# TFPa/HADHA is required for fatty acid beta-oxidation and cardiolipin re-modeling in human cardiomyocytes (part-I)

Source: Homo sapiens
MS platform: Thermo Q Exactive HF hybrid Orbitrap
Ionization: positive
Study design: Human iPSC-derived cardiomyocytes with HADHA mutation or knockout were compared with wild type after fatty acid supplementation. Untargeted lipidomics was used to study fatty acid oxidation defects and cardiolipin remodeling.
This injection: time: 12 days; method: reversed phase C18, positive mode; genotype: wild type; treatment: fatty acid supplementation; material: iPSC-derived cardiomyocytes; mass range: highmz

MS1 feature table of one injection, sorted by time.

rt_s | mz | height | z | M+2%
699 | 1438.106 | 7.8e4 | - | -
699 | 1800.482 | 6.4e4 | - | -
699 | 1717.597 | 3.9e4 | 1 | -
699 | 1494.270 | 3.6e5 | 1 | -
699 | 1497.279 | 1.7e5 | 1 | -
699 | 1505.302 | 1.4e5 | 1 | -
699 | 1407.355 | 1.2e5 | 1 | -
699 | 1521.291 | 8.8e4 | 1 | -
699 | 1602.468 | 6.0e4 | 1 | 71
699 | 1690.585 | 5.1e4 | 1 | 83
699 | 1554.450 | 5.0e4 | - | -
699 | 1612.197 | 4.9e4 | 1 | -
700 | 1436.527 | 9.0e4 | - | -
700 | 1206.042 | 4.0e4 | - | -
700 | 1405.341 | 1.8e5 | - | -
700 | 1410.301 | 1.2e5 | 1 | 49
700 | 1489.354 | 3.8e4 | - | -
704 | 1446.380 | 9.0e4 | - | -
705 | 1450.332 | 2.3e5 | 1 | -
705 | 1445.376 | 8.1e4 | - | -
705 | 1447.385 | 5.5e4 | 1 | -
705 | 1452.345 | 1.4e5 | - | -
706 | 1453.351 | 6.0e4 | 1 | -
706 | 1673.522 | 3.9e4 | - | -
706 | 1646.503 | 3.5e4 | 1 | -
707 | 1441.347 | 8.3e4 | - | -
707 | 1442.353 | 3.6e4 | 1 | 15
708 | 1869.511 | 4.4e4 | 1 | -
709 | 1247.995 | 4.0e4 | 1 | 43
709 | 1243.040 | 3.5e4 | 1 | 44
710 | 1492.243 | 4.0e4 | 1 | -
712 | 1212.993 | 1.6e5 | 1 | 44
712 | 1217.948 | 1.4e5 | 1 | 45
712 | 1487.209 | 5.0e4 | 1 | 61
712 | 1513.225 | 4.3e4 | 1 | 70
714 | 1239.008 | 8.0e4 | 1 | 47
714 | 1943.531 | 5.2e4 | 1 | -
714 | 1243.963 | 4.5e4 | 1 | 52
714 | 1606.507 | 7.2e4 | 1 | 71
715 | 1492.381 | 2.3e5 | 1 | 63
